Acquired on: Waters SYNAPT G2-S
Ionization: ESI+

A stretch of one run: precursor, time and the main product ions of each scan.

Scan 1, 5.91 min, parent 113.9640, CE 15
1. 106.962 469
2. 102.124 490
3. 91.895 408
4. 91.862 1000
5. 90.961 673
6. 88.984 714
7. 67.986 571
8. 55.902 775

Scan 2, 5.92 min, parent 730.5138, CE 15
1. 723.192 383
2. 719.606 388
3. 709.209 367
4. 703.829 394
5. 703.674 372
6. 701.171 388
7. 698.513 1000
8. 694.208 526
9. 693.833 495
10. 691.860 553
11. 691.505 383
12. 683.196 612
13. 640.044 410
14. 621.835 378
15. 521.750 356
16. 482.191 383
17. 466.772 410
18. 84.079 426

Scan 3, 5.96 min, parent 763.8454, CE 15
1. 691.662 669
2. 677.351 237
3. 673.820 1000
4. 637.133 237
5. 586.302 263
6. 524.260 339
7. 479.244 271
8. 426.736 220
9. 391.097 254
10. 381.192 407
11. 362.773 288
12. 359.236 390
13. 334.113 212
14. 263.046 263
15. 201.123 458
16. 188.201 237
17. 186.122 322
18. 175.074 432

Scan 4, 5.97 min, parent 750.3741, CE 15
1. 715.428 656
2. 688.857 766
3. 677.330 500
4. 658.327 641
5. 648.022 859
6. 624.333 438
7. 513.244 719
8. 504.191 750
9. 474.202 812
10. 402.248 484
11. 402.210 484
12. 302.807 453
13. 241.130 625
14. 236.137 422
15. 205.095 578
16. 144.051 451
17. 115.086 453
18. 70.066 1000

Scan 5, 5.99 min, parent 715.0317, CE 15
1. 715.028 533
2. 711.150 705
3. 709.512 574
4. 708.488 533
5. 696.367 1000
6. 687.830 467
7. 675.689 935
8. 593.802 500
9. 586.084 566
10. 455.921 705
11. 424.426 632
12. 341.144 459
13. 299.860 426
14. 275.258 943
15. 272.999 443
16. 170.889 492
17. 151.188 492
18. 86.096 951

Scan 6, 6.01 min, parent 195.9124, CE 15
1. 184.069 697
2. 182.899 727
3. 167.070 424
4. 165.023 515
5. 156.892 604
6. 153.005 545
7. 149.910 848
8. 144.057 485
9. 124.952 634
10. 98.963 576
11. 71.928 1000

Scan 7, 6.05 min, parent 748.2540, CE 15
1. 746.633 707
2. 746.493 492
3. 746.379 562
4. 746.347 665
5. 746.246 428
6. 745.370 543
7. 744.133 548
8. 729.462 428
9. 723.126 684
10. 723.110 425
11. 712.370 629
12. 687.836 439
13. 634.828 1000
14. 630.900 548
15. 617.534 518
16. 120.082 960
17. 110.072 437
18. 86.096 993

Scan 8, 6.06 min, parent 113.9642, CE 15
1. 90.857 1000
2. 54.409 530

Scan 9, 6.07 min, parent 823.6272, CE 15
1. 811.428 697
2. 805.133 745
3. 794.069 400
4. 793.254 642
5. 778.026 552
6. 777.593 683
7. 762.255 414
8. 758.539 720
9. 758.521 414
10. 754.192 1000
11. 744.707 448
12. 725.114 552
13. 711.099 393
14. 697.314 400
15. 589.291 400
16. 585.673 414
17. 293.802 545
18. 136.078 766

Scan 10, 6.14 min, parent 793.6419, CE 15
1. 793.637 436
2. 792.078 1000
3. 791.971 339
4. 791.820 241
5. 791.082 337
6. 790.627 334
7. 783.681 402
8. 775.034 303
9. 774.396 241
10. 770.892 330
11. 767.314 288
12. 757.345 284
13. 742.643 264
14. 731.260 368
15. 712.884 254
16. 691.209 299
17. 129.103 231
18. 110.072 330

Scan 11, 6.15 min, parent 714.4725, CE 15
1. 710.790 932
2. 693.888 819
3. 692.900 707
4. 687.550 654
5. 678.854 917
6. 671.000 662
7. 652.176 504
8. 623.541 707
9. 614.650 542
10. 594.190 534
11. 593.314 496
12. 509.539 534
13. 472.278 496
14. 443.234 571
15. 438.923 669
16. 416.190 646
17. 351.745 466
18. 110.072 1000

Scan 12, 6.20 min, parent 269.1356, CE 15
1. 269.134 1000
2. 253.172 637
3. 252.148 419
4. 229.910 264
5. 229.134 388
6. 221.058 435
7. 210.880 342
8. 198.920 404
9. 192.875 326
10. 178.026 295
11. 173.093 326
12. 170.866 295
13. 149.907 419
14. 148.922 808
15. 141.830 560
16. 116.954 435
17. 114.947 295
18. 111.893 684

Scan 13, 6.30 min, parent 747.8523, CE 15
1. 733.358 509
2. 731.089 472
3. 727.402 442
4. 715.225 804
5. 696.012 589
6. 663.642 448
7. 650.319 448
8. 648.230 521
9. 355.932 472
10. 181.111 448
11. 171.080 534
12. 168.102 497
13. 155.083 454
14. 129.103 914
15. 120.082 1000
16. 110.070 693
17. 86.097 466
18. 84.082 632

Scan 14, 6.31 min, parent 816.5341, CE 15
1. 806.002 585
2. 800.768 415
3. 800.433 790
4. 770.458 398
5. 768.109 573
6. 757.364 450
7. 728.237 433
8. 688.334 444
9. 679.117 468
10. 636.366 556
11. 344.338 415
12. 184.071 936
13. 136.076 1000
14. 129.105 541
15. 120.081 819
16. 110.071 892
17. 86.097 386
18. 84.082 643

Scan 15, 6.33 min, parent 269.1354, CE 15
1. 209.996 306
2. 171.113 417
3. 157.821 697
4. 148.944 348
5. 124.845 370
6. 108.843 1000
7. 97.085 312
8. 91.891 401
9. 86.026 522
10. 78.019 357
11. 71.078 553
12. 69.974 304
13. 62.949 310
14. 62.941 329
15. 60.921 329
16. 54.063 362
17. 53.914 400
18. 51.973 992

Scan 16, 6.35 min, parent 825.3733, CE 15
1. 789.118 260
2. 784.010 427
3. 777.719 417
4. 776.032 260
5. 769.494 341
6. 769.476 422
7. 758.147 448
8. 704.658 401
9. 699.653 1000
10. 645.489 472
11. 645.475 762
12. 584.306 484
13. 501.240 255
14. 451.208 302
15. 387.186 255
16. 129.102 537
17. 120.082 260
18. 86.095 281

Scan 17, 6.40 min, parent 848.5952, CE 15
1. 846.089 591
2. 845.739 554
3. 835.328 719
4. 833.303 636
5. 814.298 533
6. 813.909 570
7. 799.854 633
8. 791.611 624
9. 777.181 628
10. 744.403 533
11. 694.102 525
12. 120.081 797
13. 110.071 664
14. 106.968 1000
15. 86.097 689
16. 84.081 905
17. 84.045 605
18. 59.918 674

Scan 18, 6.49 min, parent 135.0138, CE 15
1. 117.944 259
2. 108.005 506
3. 108.001 213
4. 96.963 1000

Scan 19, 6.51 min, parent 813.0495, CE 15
1. 807.518 171
2. 788.619 199
3. 786.390 141
4. 779.824 167
5. 754.851 107
6. 753.819 227
7. 723.035 135
8. 707.282 132
9. 647.832 261
10. 631.304 107
11. 628.643 190
12. 518.268 113
13. 439.690 117
14. 223.153 126
15. 185.075 124
16. 184.074 1000
17. 120.081 167
18. 86.098 180

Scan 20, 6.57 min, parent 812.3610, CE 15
1. 785.782 112
2. 779.590 147
3. 776.811 180
4. 750.213 195
5. 749.517 123
6. 746.704 236
7. 746.489 108
8. 740.510 125
9. 721.297 126
10. 699.610 191
11. 672.001 151
12. 605.264 104
13. 184.073 1000
14. 146.980 98
15. 129.101 112
16. 125.000 103
17. 120.080 119
18. 86.099 114

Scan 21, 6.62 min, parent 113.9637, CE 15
1. 86.341 1000

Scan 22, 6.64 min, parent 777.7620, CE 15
1. 775.881 331
2. 769.919 365
3. 756.620 306
4. 718.742 231
5. 705.336 210
6. 702.900 235
7. 684.714 281
8. 616.324 231
9. 588.253 210
10. 552.275 323
11. 523.135 256
12. 392.289 189
13. 386.277 226
14. 205.855 226
15. 194.128 352
16. 184.073 1000
17. 125.000 201
18. 121.083 285

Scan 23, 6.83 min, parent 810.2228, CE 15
1. 799.582 37
2. 798.871 46
3. 779.009 48
4. 750.507 43
5. 746.413 42
6. 723.622 41
7. 720.790 64
8. 700.989 41
9. 686.384 38
10. 678.040 35
11. 671.613 38
12. 626.528 36
13. 626.512 88
14. 429.223 33
15. 185.078 70
16. 184.074 1000
17. 167.117 35
18. 125.000 91

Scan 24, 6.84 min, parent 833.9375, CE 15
1. 828.946 124
2. 827.722 80
3. 822.457 112
4. 799.186 77
5. 771.215 62
6. 757.125 159
7. 709.690 104
8. 650.526 58
9. 562.407 63
10. 453.234 65
11. 345.176 88
12. 327.880 131
13. 279.121 67
14. 278.131 93
15. 184.073 1000
16. 183.965 65
17. 124.999 269
18. 86.096 70

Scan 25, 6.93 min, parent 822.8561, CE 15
1. 814.408 504
2. 807.080 890
3. 792.712 376
4. 789.085 550
5. 780.750 440
6. 734.369 697
7. 723.633 615
8. 713.769 385
9. 699.856 459
10. 573.482 404
11. 550.295 468
12. 503.253 560
13. 459.429 339
14. 395.164 413
15. 199.179 395
16. 184.074 1000
17. 158.068 449
18. 120.080 330

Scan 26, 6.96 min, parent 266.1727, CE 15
1. 266.172 271
2. 248.907 210
3. 195.249 192
4. 186.156 282
5. 164.071 172
6. 156.891 220
7. 150.921 271
8. 129.829 289
9. 128.153 296
10. 120.039 443
11. 115.145 543
12. 91.110 402
13. 87.886 313
14. 73.999 522
15. 73.971 196
16. 70.087 1000
17. 70.021 179
18. 54.919 230

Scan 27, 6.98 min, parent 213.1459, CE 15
1. 213.143 651
2. 192.222 222
3. 178.149 1000
4. 156.868 361
5. 151.029 238
6. 149.135 444
7. 130.936 297
8. 128.059 302
9. 102.942 397
10. 97.959 349
11. 96.960 349
12. 56.943 238
13. 55.934 728

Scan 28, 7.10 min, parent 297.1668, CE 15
1. 297.167 1000
2. 268.864 127
3. 200.763 149
4. 193.819 157
5. 189.871 105
6. 158.864 119
7. 151.941 173
8. 147.942 89
9. 132.091 119
10. 125.049 84
11. 110.064 100
12. 101.108 138
13. 93.129 175
14. 86.929 122
15. 82.940 87
16. 76.973 99
17. 74.099 91
18. 59.007 94

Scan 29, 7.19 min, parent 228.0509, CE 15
1. 224.060 317
2. 199.082 583
3. 174.936 267
4. 166.930 317
5. 157.088 267
6. 146.896 333
7. 144.083 1000
8. 143.074 395
9. 132.902 250
10. 132.081 533
11. 119.956 267
12. 98.996 267

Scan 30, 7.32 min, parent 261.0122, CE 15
1. 227.888 589
2. 207.140 1000
3. 205.159 955
4. 195.833 636
5. 189.962 432
6. 187.850 545
7. 178.967 750
8. 178.098 409
9. 159.913 449
10. 159.116 909
11. 155.017 702
12. 153.946 455
13. 150.926 409
14. 150.911 471
15. 140.866 455
16. 133.910 795
17. 132.902 477
18. 117.069 518

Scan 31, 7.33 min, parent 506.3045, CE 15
1. 506.302 1000
2. 488.445 36
3. 460.076 25
4. 457.021 49
5. 448.292 28
6. 447.286 40
7. 405.678 42
8. 347.235 44
9. 341.762 24
10. 337.175 24
11. 283.806 25
12. 272.826 23
13. 264.888 25
14. 256.000 36
15. 248.830 33
16. 176.074 26
17. 163.014 28
18. 109.101 47

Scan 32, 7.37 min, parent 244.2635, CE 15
1. 244.261 810
2. 186.037 260
3. 179.057 184
4. 176.086 196
5. 173.031 234
6. 167.993 1000
7. 165.981 340
8. 148.084 164
9. 135.014 335
10. 134.904 240
11. 131.066 260
12. 130.911 234
13. 128.063 215
14. 121.065 348
15. 116.932 165
16. 109.012 266
17. 92.049 221
18. 56.968 222

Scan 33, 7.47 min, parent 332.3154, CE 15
1. 332.315 610
2. 314.212 440
3. 290.175 340
4. 274.155 290
5. 270.280 270
6. 265.176 250
7. 259.090 290
8. 254.830 1000
9. 249.828 256
10. 232.829 400
11. 217.839 520
12. 211.085 430
13. 209.128 390
14. 207.878 540
15. 207.117 260
16. 200.837 380
17. 167.086 260
18. 98.961 300

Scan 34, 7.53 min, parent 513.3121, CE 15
1. 513.311 1000
2. 481.261 61
3. 470.941 54
4. 452.981 28
5. 449.882 20
6. 412.100 21
7. 409.883 64
8. 403.237 22
9. 387.751 27
10. 385.096 41
11. 364.762 38
12. 352.934 25
13. 333.155 20
14. 315.865 26
15. 264.049 25
16. 222.894 24
17. 160.972 23
18. 86.095 58

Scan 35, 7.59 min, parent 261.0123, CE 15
1. 261.011 454
2. 235.121 773
3. 221.913 455
4. 187.089 795
5. 180.855 977
6. 178.977 682
7. 167.083 773
8. 166.986 432
9. 159.116 636
10. 156.078 432
11. 154.065 477
12. 151.922 517
13. 133.095 432
14. 130.070 432
15. 128.063 659
16. 123.076 1000
17. 107.085 523
18. 96.090 591

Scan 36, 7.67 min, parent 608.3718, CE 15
1. 608.374 1000
2. 591.300 26
3. 569.206 19
4. 557.034 35
5. 553.495 22
6. 549.662 19
7. 538.916 19
8. 492.889 22
9. 457.202 28
10. 435.020 320
11. 358.270 22
12. 307.124 22
13. 158.946 17
14. 154.070 18
15. 135.093 22
16. 124.902 22
17. 101.061 18
18. 60.055 23

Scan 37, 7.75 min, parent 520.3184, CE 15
1. 520.320 1000
2. 506.369 59
3. 503.332 64
4. 479.346 93
5. 431.266 76
6. 421.209 64
7. 402.954 83
8. 399.782 86
9. 398.147 74
10. 391.230 71
11. 385.682 83
12. 369.074 74
13. 357.168 147
14. 343.797 64
15. 330.110 64
16. 324.809 61
17. 247.127 71
18. 144.929 93

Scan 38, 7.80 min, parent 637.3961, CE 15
1. 637.401 1000
2. 622.318 17
3. 618.121 11
4. 614.086 16
5. 600.895 11
6. 595.240 10
7. 591.122 13
8. 586.819 14
9. 554.672 13
10. 532.455 15
11. 520.910 10
12. 490.233 12
13. 468.477 14
14. 434.769 20
15. 422.740 17
16. 419.235 13
17. 362.435 12
18. 125.094 9

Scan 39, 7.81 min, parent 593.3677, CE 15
1. 593.370 1000
2. 577.206 11
3. 570.007 9
4. 564.291 9
5. 561.581 10
6. 557.829 26
7. 548.048 9
8. 537.216 10
9. 520.794 9
10. 449.266 12
11. 440.341 9
12. 396.195 11
13. 395.232 9
14. 375.265 9
15. 366.285 19
16. 323.854 12
17. 154.046 10
18. 110.071 12

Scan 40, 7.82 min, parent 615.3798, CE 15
1. 615.381 1000
2. 613.702 29
3. 587.268 15
4. 581.376 15
5. 565.382 15
6. 559.509 15
7. 557.161 28
8. 557.149 13
9. 490.184 11
10. 484.959 12
11. 448.493 19
12. 417.249 11
13. 372.365 13
14. 293.011 11
15. 286.986 17
16. 268.993 48
17. 228.062 23
18. 203.071 12

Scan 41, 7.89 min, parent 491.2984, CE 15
1. 491.300 1000
2. 469.943 23
3. 462.930 21
4. 449.343 26
5. 427.763 20
6. 426.752 35
7. 391.741 26
8. 374.805 31
9. 362.026 22
10. 333.168 42
11. 324.747 23
12. 307.936 22
13. 307.189 24
14. 270.277 20
15. 191.130 29
16. 189.045 29
17. 175.079 30
18. 89.058 25

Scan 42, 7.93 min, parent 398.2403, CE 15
1. 398.240 1000
2. 395.282 22
3. 379.233 17
4. 366.942 14
5. 352.420 20
6. 339.049 14
7. 321.212 17
8. 306.072 13
9. 294.680 18
10. 288.042 13
11. 265.322 14
12. 256.159 12
13. 237.998 14
14. 213.055 25
15. 200.094 14
16. 194.011 12
17. 128.064 12
18. 127.947 13

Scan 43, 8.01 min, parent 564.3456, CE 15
1. 564.345 1000
2. 556.457 8
3. 545.004 9
4. 542.571 14
5. 541.129 11
6. 524.751 8
7. 520.165 7
8. 499.368 8
9. 498.743 14
10. 490.991 8
11. 428.710 8
12. 412.813 8
13. 390.958 8
14. 357.228 9
15. 317.856 7
16. 317.323 9
17. 250.125 10
18. 158.967 7

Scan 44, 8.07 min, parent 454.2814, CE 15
1. 454.282 1000
2. 444.151 7
3. 428.754 7
4. 414.901 13
5. 413.266 16
6. 411.253 7
7. 410.283 8
8. 396.139 8
9. 389.795 11
10. 379.203 10
11. 358.802 7
12. 319.335 19
13. 269.945 8
14. 225.913 7
15. 195.034 10
16. 177.160 8
17. 112.113 10
18. 93.069 8

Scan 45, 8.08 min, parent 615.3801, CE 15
1. 615.620 16
2. 615.479 5
3. 615.379 1000

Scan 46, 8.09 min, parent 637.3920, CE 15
1. 637.392 1000
2. 623.405 6
3. 614.708 5
4. 609.381 6
5. 607.239 5
6. 604.682 10
7. 89.060 10
8. 73.029 7

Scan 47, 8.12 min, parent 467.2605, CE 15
1. 467.261 1000
2. 423.364 6
3. 398.247 8
4. 382.758 6
5. 305.048 8
6. 286.779 6
7. 279.154 9
8. 257.177 7
9. 257.168 7
10. 185.075 7
11. 184.078 51
12. 184.071 51
13. 173.097 6
14. 147.987 7
15. 132.987 6
16. 125.001 42
17. 87.045 8
18. 86.097 27

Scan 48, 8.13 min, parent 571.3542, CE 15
1. 571.353 1000
2. 570.341 6

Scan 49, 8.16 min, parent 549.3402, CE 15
1. 549.341 1000
2. 432.365 12

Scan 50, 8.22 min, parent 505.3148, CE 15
1. 505.315 1000
2. 89.060 5

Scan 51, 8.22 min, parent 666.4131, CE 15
1. 666.741 31
2. 666.648 6
3. 666.449 134
4. 666.414 1000
5. 666.076 6
6. 665.443 265

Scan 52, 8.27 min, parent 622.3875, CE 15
1. 622.711 65
2. 622.423 29
3. 622.388 1000
4. 622.157 5
5. 621.885 6
6. 621.416 70

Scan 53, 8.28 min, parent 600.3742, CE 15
1. 600.375 1000

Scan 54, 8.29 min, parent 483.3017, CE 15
1. 483.301 1000
2. 475.359 6
3. 475.319 5

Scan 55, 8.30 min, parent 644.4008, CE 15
1. 644.455 8
2. 644.400 1000
3. 643.386 7

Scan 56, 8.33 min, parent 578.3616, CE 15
1. 578.826 6
2. 578.686 114
3. 578.396 16
4. 578.362 1000
5. 577.873 6
6. 577.393 22
7. 577.382 8

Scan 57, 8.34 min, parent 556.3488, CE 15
1. 556.350 1000

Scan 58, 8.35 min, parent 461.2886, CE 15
1. 461.289 1000
2. 457.160 7
3. 428.242 5
4. 414.911 5
5. 404.237 7
6. 336.191 7
7. 301.163 8
8. 259.886 5
9. 256.126 5
10. 219.174 8
11. 184.074 7
12. 89.059 9

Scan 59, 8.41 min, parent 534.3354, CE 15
1. 534.659 202
2. 534.522 5
3. 534.364 12
4. 534.335 1000
5. 533.364 19

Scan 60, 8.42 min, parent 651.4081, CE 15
1. 651.739 30
2. 651.408 1000

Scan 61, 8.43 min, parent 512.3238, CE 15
1. 512.322 1000
2. 457.231 49
3. 104.109 10

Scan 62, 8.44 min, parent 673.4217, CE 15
1. 673.421 1000
2. 671.748 6

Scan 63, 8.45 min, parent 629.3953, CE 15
1. 629.395 1000
2. 628.055 9

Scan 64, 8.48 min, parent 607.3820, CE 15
1. 607.712 8
2. 607.382 1000

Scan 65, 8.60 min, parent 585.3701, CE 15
1. 585.370 1000
2. 501.074 5

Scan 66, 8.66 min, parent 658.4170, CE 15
1. 658.416 1000

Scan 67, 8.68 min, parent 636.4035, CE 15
1. 636.727 61
2. 636.439 11
3. 636.403 1000
4. 635.433 25

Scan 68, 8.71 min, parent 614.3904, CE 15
1. 614.391 1000

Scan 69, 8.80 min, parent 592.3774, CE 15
1. 592.701 137
2. 592.378 1000
3. 592.337 6
4. 591.404 8
5. 591.366 6

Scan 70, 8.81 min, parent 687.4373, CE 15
1. 687.438 1000
2. 686.429 11
3. 686.085 5

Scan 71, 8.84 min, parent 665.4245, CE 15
1. 665.656 7
2. 665.424 1000

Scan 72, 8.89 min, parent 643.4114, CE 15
1. 643.867 6
2. 643.411 1000
3. 643.366 5
4. 642.403 9
5. 642.062 6

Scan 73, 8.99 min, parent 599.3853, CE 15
1. 599.385 1000
2. 597.707 7

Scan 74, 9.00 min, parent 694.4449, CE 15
1. 694.776 9
2. 694.757 6
3. 694.490 7
4. 694.445 1000
5. 694.096 8
